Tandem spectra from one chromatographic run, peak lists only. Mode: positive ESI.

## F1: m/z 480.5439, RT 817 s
(256.262, 8)
(286.961, 9)
(441.296, 100)
(442.300, 18)
(443.306, 13)
(477.334, 11)
(477.399, 10)
(478.330, 14)
(478.399, 14)
(480.548, 88)

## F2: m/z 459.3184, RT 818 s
(206.108, 26)
(252.973, 49)
(279.140, 35)
(289.154, 26)
(296.987, 27)
(359.297, 26)
(416.290, 33)
(441.370, 27)
(457.312, 100)
(459.325, 97)

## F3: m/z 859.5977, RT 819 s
(226.951, 10)
(264.267, 22)
(441.297, 100)
(442.298, 29)
(443.310, 9)
(461.326, 8)
(521.514, 11)
(539.510, 14)
(844.606, 13)
(845.620, 7)

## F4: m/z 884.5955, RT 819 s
(217.105, 100)
(218.110, 21)
(441.299, 10)
(461.343, 12)
(463.359, 32)
(464.351, 15)
(465.291, 13)
(465.359, 16)
(607.342, 10)
(736.445, 9)

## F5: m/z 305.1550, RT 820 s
(129.987, 5)
(136.109, 5)
(209.920, 3)
(285.251, 3)
(289.215, 3)
(303.143, 7)
(303.189, 3)
(305.158, 100)

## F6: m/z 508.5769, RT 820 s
(167.993, 6)
(256.261, 10)
(270.311, 5)
(283.263, 7)
(441.299, 13)
(442.303, 8)
(465.365, 9)
(506.396, 5)
(506.561, 5)
(508.581, 100)

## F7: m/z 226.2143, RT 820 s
(111.122, 11)
(119.069, 11)
(143.961, 11)
(163.970, 12)
(175.154, 8)
(184.211, 13)
(195.104, 13)
(212.140, 16)
(224.198, 10)
(226.216, 100)

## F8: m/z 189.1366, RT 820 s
(106.063, 6)
(134.096, 22)
(144.080, 7)
(149.119, 44)
(160.109, 8)
(174.130, 11)
(175.099, 6)
(187.079, 6)
(187.123, 6)
(189.138, 100)

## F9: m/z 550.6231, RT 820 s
(167.993, 5)
(186.084, 4)
(207.098, 5)
(249.220, 5)
(298.344, 6)
(372.963, 7)
(421.357, 5)
(511.321, 8)
(547.049, 5)
(550.629, 100)

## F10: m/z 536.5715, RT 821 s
(150.126, 3)
(226.955, 4)
(284.292, 24)
(285.298, 4)
(345.311, 3)
(469.349, 4)
(493.326, 3)
(534.346, 3)
(534.589, 4)
(536.577, 100)

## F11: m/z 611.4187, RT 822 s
(136.114, 17)
(173.081, 20)
(200.952, 12)
(250.113, 9)
(474.938, 10)
(479.353, 11)
(608.483, 11)
(609.392, 12)
(609.465, 9)
(611.424, 100)

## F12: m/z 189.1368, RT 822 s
(100.077, 11)
(116.955, 10)
(134.098, 63)
(135.097, 17)
(147.091, 12)
(149.120, 69)
(159.104, 11)
(173.111, 19)
(175.130, 10)
(189.139, 100)

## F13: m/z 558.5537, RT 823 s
(150.125, 18)
(158.965, 16)
(216.922, 12)
(218.918, 11)
(226.953, 19)
(268.963, 13)
(332.150, 14)
(556.422, 11)
(556.511, 15)
(558.556, 100)

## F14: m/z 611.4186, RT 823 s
(135.002, 16)
(173.078, 24)
(200.951, 33)
(214.159, 17)
(226.951, 23)
(608.490, 19)
(609.409, 24)
(609.444, 38)
(609.493, 22)
(611.421, 100)

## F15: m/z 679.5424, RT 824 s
(134.999, 5)
(150.129, 10)
(175.953, 5)
(183.067, 5)
(316.068, 5)
(317.049, 4)
(540.889, 7)
(660.658, 5)
(677.424, 11)
(679.549, 100)

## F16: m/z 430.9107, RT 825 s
(158.962, 63)
(226.950, 100)
(269.234, 13)
(280.985, 13)
(388.355, 22)
(389.355, 13)
(393.201, 13)
(428.342, 13)
(428.421, 15)
(429.315, 31)

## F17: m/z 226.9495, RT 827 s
(111.118, 100)
(115.967, 56)
(126.964, 50)
(128.140, 70)
(158.961, 93)
(167.063, 48)
(170.082, 51)
(182.083, 46)
(182.962, 67)
(198.099, 82)

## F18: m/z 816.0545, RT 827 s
(150.129, 100)
(151.129, 29)
(152.131, 11)
(184.074, 44)
(226.950, 9)
(779.525, 7)
(812.610, 9)
(813.680, 13)
(814.534, 11)
(816.063, 87)

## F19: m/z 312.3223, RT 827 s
(134.999, 7)
(157.102, 7)
(158.964, 8)
(175.957, 7)
(184.889, 7)
(198.976, 7)
(266.281, 7)
(295.134, 7)
(310.176, 7)
(312.325, 100)

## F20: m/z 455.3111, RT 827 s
(96.045, 12)
(156.137, 31)
(199.182, 20)
(344.011, 12)
(452.357, 11)
(452.393, 13)
(453.369, 12)
(453.490, 15)
(453.540, 22)
(455.314, 100)

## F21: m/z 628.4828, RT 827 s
(150.126, 25)
(323.195, 12)
(342.208, 14)
(359.211, 11)
(560.500, 100)
(561.503, 60)
(562.516, 11)
(564.465, 9)
(625.630, 9)
(626.292, 9)

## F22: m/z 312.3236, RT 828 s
(107.966, 9)
(135.004, 11)
(184.978, 9)
(226.952, 9)
(243.945, 8)
(293.214, 8)
(294.321, 7)
(299.134, 9)
(310.130, 8)
(312.326, 100)

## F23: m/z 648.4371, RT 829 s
(226.951, 25)
(264.271, 27)
(359.215, 55)
(360.225, 29)
(560.501, 23)
(632.637, 22)
(645.437, 44)
(646.448, 37)
(646.456, 29)
(648.429, 100)

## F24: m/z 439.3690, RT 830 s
(107.966, 5)
(135.004, 5)
(137.137, 6)
(172.130, 5)
(243.941, 7)
(273.259, 5)
(282.282, 6)
(371.105, 7)
(437.355, 6)
(439.374, 100)

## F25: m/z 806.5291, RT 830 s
(226.967, 10)
(672.628, 10)
(693.504, 9)
(735.529, 11)
(738.548, 100)
(739.553, 38)
(740.556, 20)
(760.531, 8)
(803.637, 9)
(803.675, 11)

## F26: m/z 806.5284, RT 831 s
(226.952, 11)
(233.178, 10)
(465.374, 10)
(735.537, 15)
(736.564, 11)
(738.550, 100)
(739.553, 61)
(740.548, 14)
(741.548, 9)
(803.646, 9)

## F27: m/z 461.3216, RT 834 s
(177.048, 36)
(195.058, 50)
(196.057, 6)
(226.952, 6)
(311.300, 8)
(419.332, 6)
(443.316, 6)
(459.321, 14)
(459.403, 8)
(461.325, 100)

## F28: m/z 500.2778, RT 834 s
(158.964, 5)
(226.951, 12)
(310.312, 8)
(459.322, 13)
(460.328, 7)
(461.339, 39)
(462.340, 10)
(497.578, 10)
(498.406, 5)
(500.283, 100)

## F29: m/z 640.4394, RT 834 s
(244.172, 9)
(311.301, 20)
(338.181, 9)
(357.202, 14)
(458.312, 9)
(638.380, 14)
(638.417, 11)
(638.484, 13)
(638.611, 10)
(640.444, 100)

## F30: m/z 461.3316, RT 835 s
(167.990, 8)
(177.048, 39)
(179.040, 8)
(195.058, 25)
(196.073, 6)
(418.287, 8)
(419.287, 8)
(459.320, 16)
(459.409, 10)
(461.335, 100)

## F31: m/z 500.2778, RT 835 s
(226.950, 15)
(310.312, 23)
(362.931, 16)
(457.344, 11)
(459.327, 34)
(461.339, 100)
(462.340, 27)
(477.333, 11)
(497.575, 18)
(500.281, 81)

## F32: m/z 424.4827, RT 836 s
(135.000, 11)
(163.117, 13)
(201.011, 9)
(219.201, 12)
(336.985, 12)
(368.350, 10)
(405.346, 12)
(422.309, 10)
(422.353, 12)
(424.488, 100)

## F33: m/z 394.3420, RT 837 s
(133.091, 12)
(134.096, 14)
(144.984, 11)
(173.084, 10)
(212.096, 9)
(270.984, 10)
(324.255, 10)
(366.682, 10)
(375.299, 13)
(394.346, 100)

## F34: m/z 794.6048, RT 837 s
(136.112, 15)
(137.137, 13)
(216.938, 12)
(226.947, 15)
(228.190, 13)
(305.188, 14)
(315.007, 13)
(593.840, 14)
(792.561, 15)
(794.612, 100)

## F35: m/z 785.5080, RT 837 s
(184.076, 36)
(226.955, 15)
(428.181, 17)
(770.608, 15)
(782.575, 16)
(783.528, 18)
(783.572, 16)
(783.623, 16)
(783.716, 15)
(785.515, 100)

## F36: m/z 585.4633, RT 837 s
(150.127, 19)
(158.965, 14)
(284.203, 11)
(301.223, 13)
(315.007, 15)
(451.156, 11)
(582.608, 20)
(583.365, 14)
(583.482, 15)
(585.471, 100)

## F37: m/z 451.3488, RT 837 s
(135.004, 35)
(171.087, 22)
(186.187, 24)
(188.047, 24)
(227.952, 24)
(235.117, 21)
(449.340, 56)
(449.354, 60)
(449.484, 25)
(451.355, 100)

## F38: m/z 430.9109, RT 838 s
(158.958, 30)
(208.891, 11)
(226.950, 100)
(264.277, 12)
(295.948, 11)
(391.356, 12)
(428.416, 18)
(429.306, 14)
(429.313, 12)
(429.366, 20)

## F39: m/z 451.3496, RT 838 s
(173.063, 24)
(216.912, 20)
(227.956, 20)
(228.231, 61)
(229.249, 21)
(256.263, 21)
(324.008, 24)
(370.312, 21)
(449.354, 41)
(451.355, 100)

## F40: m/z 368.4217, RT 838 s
(198.182, 11)
(216.926, 21)
(282.277, 11)
(325.334, 11)
(328.234, 10)
(349.343, 27)
(350.360, 10)
(366.127, 10)
(366.376, 21)
(368.423, 100)

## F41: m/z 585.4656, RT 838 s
(107.974, 18)
(150.127, 40)
(158.965, 16)
(233.229, 19)
(243.943, 20)
(300.153, 16)
(311.927, 20)
(365.163, 16)
(583.412, 26)
(585.469, 100)

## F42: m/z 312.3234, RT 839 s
(107.970, 6)
(110.098, 5)
(134.997, 5)
(158.963, 4)
(226.949, 4)
(243.951, 5)
(261.940, 4)
(273.082, 4)
(294.324, 5)
(312.326, 100)

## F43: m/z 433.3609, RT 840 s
(158.965, 13)
(162.052, 9)
(226.952, 49)
(227.957, 9)
(373.332, 7)
(392.204, 7)
(431.275, 9)
(431.334, 9)
(431.365, 16)
(433.365, 100)

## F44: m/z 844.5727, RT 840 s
(150.132, 14)
(161.144, 16)
(243.942, 12)
(426.865, 15)
(542.038, 13)
(820.279, 12)
(840.581, 12)
(841.684, 16)
(842.729, 18)
(844.584, 100)

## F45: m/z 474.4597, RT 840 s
(135.002, 26)
(172.115, 11)
(200.953, 20)
(270.982, 28)
(310.315, 13)
(432.322, 13)
(433.346, 31)
(472.065, 11)
(472.418, 26)
(474.465, 100)

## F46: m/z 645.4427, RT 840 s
(150.126, 23)
(211.063, 20)
(359.220, 100)
(360.220, 50)
(361.229, 28)
(362.254, 32)
(575.841, 21)
(607.375, 25)
(642.425, 22)
(643.429, 77)

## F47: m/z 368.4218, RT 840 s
(111.119, 7)
(212.134, 7)
(282.314, 26)
(283.315, 7)
(308.325, 11)
(326.343, 14)
(327.227, 7)
(327.342, 11)
(366.374, 25)
(368.425, 100)

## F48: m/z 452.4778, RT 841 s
(102.091, 5)
(152.016, 5)
(208.216, 5)
(228.231, 10)
(256.259, 16)
(257.271, 7)
(269.855, 5)
(450.356, 6)
(450.423, 5)
(452.482, 100)

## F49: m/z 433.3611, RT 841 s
(167.996, 10)
(184.893, 7)
(226.952, 25)
(297.000, 7)
(373.339, 13)
(393.302, 9)
(418.351, 7)
(430.351, 6)
(431.356, 8)
(433.365, 100)

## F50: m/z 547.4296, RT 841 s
(135.002, 9)
(150.126, 13)
(298.341, 18)
(352.906, 11)
(508.541, 11)
(508.552, 10)
(545.401, 9)
(545.417, 13)
(545.484, 15)
(547.431, 100)

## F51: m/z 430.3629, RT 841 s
(111.115, 10)
(158.965, 24)
(166.981, 11)
(184.884, 9)
(219.154, 12)
(226.951, 100)
(341.005, 11)
(376.380, 12)
(428.318, 13)
(430.368, 56)

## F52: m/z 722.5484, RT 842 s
(135.002, 10)
(150.125, 26)
(151.128, 11)
(172.109, 13)
(213.144, 10)
(437.202, 11)
(438.202, 11)
(597.456, 10)
(718.654, 10)
(722.551, 100)

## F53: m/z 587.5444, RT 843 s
(150.126, 27)
(151.135, 11)
(173.074, 10)
(216.923, 11)
(448.953, 15)
(507.081, 10)
(529.434, 13)
(585.465, 17)
(585.612, 10)
(587.549, 100)

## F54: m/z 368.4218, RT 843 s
(107.966, 9)
(123.114, 7)
(164.029, 9)
(203.181, 9)
(274.926, 9)
(282.319, 16)
(308.324, 7)
(327.237, 8)
(366.143, 22)
(368.424, 100)

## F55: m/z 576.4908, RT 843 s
(150.129, 10)
(157.094, 10)
(283.266, 25)
(312.969, 10)
(323.255, 23)
(324.258, 10)
(533.318, 18)
(534.327, 11)
(535.323, 11)
(576.495, 100)

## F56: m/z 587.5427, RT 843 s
(135.007, 9)
(136.107, 12)
(150.127, 27)
(226.956, 9)
(353.151, 8)
(550.288, 10)
(584.471, 11)
(585.400, 13)
(585.465, 20)
(587.545, 100)

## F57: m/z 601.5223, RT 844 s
(226.950, 16)
(394.216, 8)
(531.529, 8)
(535.431, 18)
(536.441, 9)
(557.497, 10)
(599.388, 8)
(599.462, 14)
(599.528, 8)
(601.528, 100)

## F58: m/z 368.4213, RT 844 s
(123.110, 9)
(185.892, 11)
(323.302, 11)
(327.341, 9)
(328.227, 8)
(365.133, 9)
(366.139, 14)
(366.199, 9)
(366.385, 13)
(368.426, 100)

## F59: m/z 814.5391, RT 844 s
(136.116, 17)
(150.127, 100)
(151.125, 28)
(270.976, 15)
(365.131, 15)
(507.247, 16)
(678.895, 16)
(811.620, 21)
(812.567, 22)
(814.530, 65)

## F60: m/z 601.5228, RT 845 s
(150.127, 14)
(249.179, 12)
(255.162, 11)
(418.925, 11)
(465.219, 11)
(535.439, 11)
(599.398, 17)
(599.445, 13)
(599.489, 25)
(601.526, 100)

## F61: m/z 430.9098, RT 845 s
(150.129, 12)
(158.963, 45)
(165.094, 21)
(197.978, 11)
(226.950, 100)
(247.170, 10)
(373.340, 10)
(428.309, 10)
(428.734, 11)
(429.370, 27)

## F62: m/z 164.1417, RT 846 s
(120.078, 4)
(133.091, 3)
(134.096, 21)
(135.104, 45)
(135.128, 3)
(136.108, 13)
(148.110, 10)
(149.120, 6)
(162.129, 6)
(164.143, 100)

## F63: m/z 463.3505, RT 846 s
(226.954, 22)
(242.287, 45)
(243.292, 18)
(258.911, 15)
(392.471, 16)
(396.266, 15)
(397.260, 16)
(407.440, 15)
(461.342, 94)
(463.354, 100)

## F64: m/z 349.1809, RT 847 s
(159.121, 13)
(197.978, 9)
(289.201, 9)
(301.292, 9)
(303.178, 12)
(307.263, 10)
(347.158, 16)
(347.184, 9)
(347.336, 13)
(349.181, 100)

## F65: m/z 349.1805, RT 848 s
(165.144, 9)
(221.974, 12)
(240.976, 9)
(265.959, 7)
(331.179, 9)
(340.799, 10)
(347.157, 16)
(347.199, 8)
(347.243, 12)
(349.183, 100)

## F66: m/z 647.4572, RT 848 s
(150.126, 17)
(158.960, 16)
(309.987, 14)
(359.217, 100)
(360.220, 27)
(361.232, 32)
(644.427, 12)
(644.980, 14)
(645.449, 37)
(647.451, 66)

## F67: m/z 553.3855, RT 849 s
(298.346, 9)
(313.180, 27)
(508.544, 17)
(509.553, 7)
(534.492, 6)
(550.629, 100)
(551.351, 7)
(551.384, 12)
(551.629, 70)
(553.391, 93)

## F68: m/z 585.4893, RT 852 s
(150.126, 43)
(189.137, 26)
(266.178, 36)
(318.252, 25)
(385.291, 34)
(511.381, 26)
(524.368, 25)
(583.424, 31)
(583.462, 49)
(585.489, 100)

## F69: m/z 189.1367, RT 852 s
(131.074, 13)
(134.096, 53)
(135.100, 16)
(146.098, 10)
(148.109, 18)
(149.120, 89)
(150.126, 19)
(156.066, 11)
(160.099, 11)
(189.138, 100)

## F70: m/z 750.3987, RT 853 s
(150.128, 7)
(365.133, 6)
(559.039, 5)
(655.313, 5)
(709.379, 100)
(710.382, 31)
(711.379, 39)
(712.384, 20)
(748.521, 5)
(748.628, 5)

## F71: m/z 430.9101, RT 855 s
(90.978, 9)
(158.965, 15)
(167.993, 9)
(177.089, 9)
(226.951, 100)
(236.058, 9)
(390.375, 30)
(392.369, 11)
(429.325, 19)
(429.368, 16)

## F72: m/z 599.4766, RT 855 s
(150.127, 58)
(242.920, 16)
(331.158, 17)
(393.902, 17)
(418.286, 17)
(530.530, 16)
(530.832, 20)
(596.450, 24)
(597.465, 82)
(599.478, 100)

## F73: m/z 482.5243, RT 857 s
(121.104, 13)
(135.002, 15)
(172.110, 14)
(226.951, 13)
(258.281, 13)
(439.139, 14)
(439.373, 14)
(443.335, 22)
(480.510, 18)
(480.549, 100)

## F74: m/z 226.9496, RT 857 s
(90.995, 43)
(97.100, 71)
(111.079, 56)
(111.115, 44)
(170.159, 47)
(184.207, 61)
(210.113, 44)
(225.136, 100)
(225.208, 44)
(225.238, 41)

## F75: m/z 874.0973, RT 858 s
(217.104, 16)
(226.949, 20)
(270.977, 13)
(603.472, 13)
(743.048, 13)
(807.945, 14)
(870.719, 13)
(871.064, 13)
(871.727, 20)
(874.102, 100)

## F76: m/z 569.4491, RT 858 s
(150.131, 18)
(226.953, 17)
(265.965, 13)
(311.295, 14)
(362.927, 13)
(430.911, 22)
(530.532, 19)
(567.406, 21)
(567.582, 17)
(569.453, 100)

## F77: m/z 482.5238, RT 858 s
(189.135, 13)
(216.925, 16)
(254.282, 34)
(368.380, 15)
(439.360, 14)
(445.338, 22)
(480.345, 18)
(480.451, 22)
(480.547, 81)
(482.528, 100)

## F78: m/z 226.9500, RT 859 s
(108.094, 67)
(114.955, 46)
(158.968, 100)
(166.159, 64)
(169.078, 58)
(171.100, 61)
(184.197, 58)
(185.105, 86)
(198.104, 46)
(210.112, 45)

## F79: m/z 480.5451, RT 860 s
(135.006, 15)
(136.111, 14)
(216.918, 14)
(238.059, 19)
(254.283, 14)
(464.542, 18)
(466.413, 18)
(478.441, 17)
(478.545, 14)
(480.544, 100)

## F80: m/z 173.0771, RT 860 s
(118.057, 6)
(131.067, 5)
(132.069, 4)
(146.086, 6)
(159.093, 6)
(160.098, 7)
(171.098, 5)
(173.078, 100)

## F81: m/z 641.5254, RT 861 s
(150.126, 100)
(158.963, 43)
(270.975, 44)
(359.219, 41)
(599.482, 69)
(638.606, 44)
(639.404, 44)
(639.446, 50)
(639.506, 48)
(641.531, 99)

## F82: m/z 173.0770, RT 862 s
(119.052, 9)
(128.054, 9)
(134.097, 8)
(135.103, 7)
(145.082, 7)
(158.094, 8)
(160.097, 7)
(160.967, 7)
(171.092, 8)
(173.078, 100)

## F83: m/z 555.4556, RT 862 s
(135.108, 3)
(226.952, 6)
(352.893, 4)
(484.964, 3)
(517.373, 3)
(552.633, 5)
(553.397, 3)
(553.412, 4)
(553.631, 4)
(555.459, 100)

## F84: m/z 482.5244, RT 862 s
(156.138, 27)
(199.178, 37)
(200.180, 38)
(203.064, 16)
(217.190, 31)
(254.288, 22)
(445.338, 23)
(480.453, 17)
(480.553, 67)
(482.531, 100)

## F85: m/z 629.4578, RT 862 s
(129.985, 10)
(150.127, 100)
(151.129, 7)
(161.111, 6)
(340.199, 18)
(341.207, 10)
(343.239, 8)
(560.273, 7)
(627.443, 11)
(629.460, 22)

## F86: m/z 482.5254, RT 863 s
(150.126, 15)
(187.155, 17)
(199.178, 16)
(200.162, 14)
(218.924, 16)
(254.282, 22)
(310.296, 15)
(445.348, 18)
(480.551, 51)
(482.529, 100)

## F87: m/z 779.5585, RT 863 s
(161.131, 9)
(202.073, 9)
(226.947, 11)
(313.247, 10)
(313.277, 10)
(447.912, 9)
(497.304, 12)
(572.478, 10)
(777.552, 10)
(779.565, 100)

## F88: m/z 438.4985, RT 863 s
(135.002, 7)
(150.090, 5)
(150.131, 7)
(190.097, 7)
(231.176, 6)
(243.290, 6)
(300.084, 7)
(367.140, 6)
(421.350, 11)
(438.503, 100)

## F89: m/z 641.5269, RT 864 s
(150.127, 22)
(270.971, 13)
(281.188, 13)
(284.264, 13)
(328.202, 15)
(339.188, 13)
(599.473, 22)
(600.486, 40)
(639.615, 13)
(641.529, 100)

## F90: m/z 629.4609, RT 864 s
(150.127, 100)
(339.192, 15)
(340.202, 17)
(341.210, 23)
(478.290, 14)
(627.437, 22)
(627.494, 18)
(627.562, 16)
(627.655, 17)
(629.463, 43)

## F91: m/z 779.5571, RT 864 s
(127.036, 6)
(195.057, 5)
(217.103, 6)
(309.210, 6)
(325.216, 5)
(497.307, 21)
(498.310, 8)
(505.864, 5)
(523.327, 6)
(779.563, 100)

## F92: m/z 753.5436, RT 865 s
(150.128, 19)
(469.276, 10)
(497.310, 11)
(693.355, 12)
(709.382, 66)
(710.380, 39)
(711.378, 58)
(712.377, 30)
(713.382, 13)
(753.545, 100)

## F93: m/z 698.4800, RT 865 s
(150.126, 49)
(161.017, 19)
(217.105, 26)
(226.951, 42)
(270.975, 28)
(346.110, 21)
(695.618, 21)
(696.449, 31)
(696.504, 25)
(698.484, 100)

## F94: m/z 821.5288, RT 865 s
(150.127, 19)
(177.010, 12)
(226.959, 10)
(270.975, 14)
(381.253, 11)
(469.279, 16)
(497.300, 24)
(753.545, 100)
(754.548, 48)
(773.905, 11)

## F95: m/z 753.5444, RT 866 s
(150.129, 17)
(497.269, 12)
(497.307, 19)
(525.333, 13)
(526.341, 12)
(709.378, 35)
(710.377, 43)
(711.382, 40)
(712.383, 29)
(753.549, 100)

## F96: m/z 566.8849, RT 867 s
(136.111, 22)
(150.121, 30)
(158.964, 37)
(226.951, 100)
(285.239, 23)
(294.935, 22)
(296.986, 22)
(392.397, 22)
(430.913, 57)
(520.102, 22)

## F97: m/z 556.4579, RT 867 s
(150.123, 74)
(165.127, 87)
(216.922, 83)
(226.951, 99)
(236.156, 74)
(247.927, 76)
(283.278, 72)
(489.890, 84)
(554.443, 100)
(554.566, 71)

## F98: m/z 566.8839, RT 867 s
(136.116, 56)
(150.127, 28)
(158.964, 77)
(160.969, 29)
(226.951, 100)
(362.927, 81)
(430.918, 62)
(431.915, 60)
(564.398, 28)
(564.642, 44)

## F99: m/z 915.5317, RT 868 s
(161.113, 15)
(226.953, 15)
(494.568, 30)
(497.307, 13)
(779.565, 100)
(780.561, 72)
(781.570, 14)
(847.607, 21)
(911.711, 15)
(913.752, 33)

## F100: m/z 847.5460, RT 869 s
(243.948, 7)
(497.306, 10)
(498.313, 9)
(523.326, 8)
(524.328, 8)
(564.338, 10)
(779.564, 100)
(780.568, 51)
(781.565, 12)
(847.556, 9)

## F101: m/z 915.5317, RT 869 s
(270.977, 23)
(494.573, 33)
(611.856, 14)
(779.565, 100)
(780.564, 38)
(781.573, 20)
(846.169, 18)
(846.640, 13)
(912.604, 15)
(913.739, 14)

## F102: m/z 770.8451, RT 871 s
(150.127, 43)
(167.980, 26)
(226.951, 100)
(362.927, 46)
(430.911, 56)
(566.891, 35)
(634.881, 33)
(767.581, 30)
(767.630, 25)
(768.581, 31)

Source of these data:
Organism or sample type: Fusobacterium nucleatum
Mass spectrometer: maXis
Preparation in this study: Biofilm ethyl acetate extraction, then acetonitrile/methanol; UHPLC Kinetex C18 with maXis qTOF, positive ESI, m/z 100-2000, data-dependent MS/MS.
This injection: material: biofilm extract
Study: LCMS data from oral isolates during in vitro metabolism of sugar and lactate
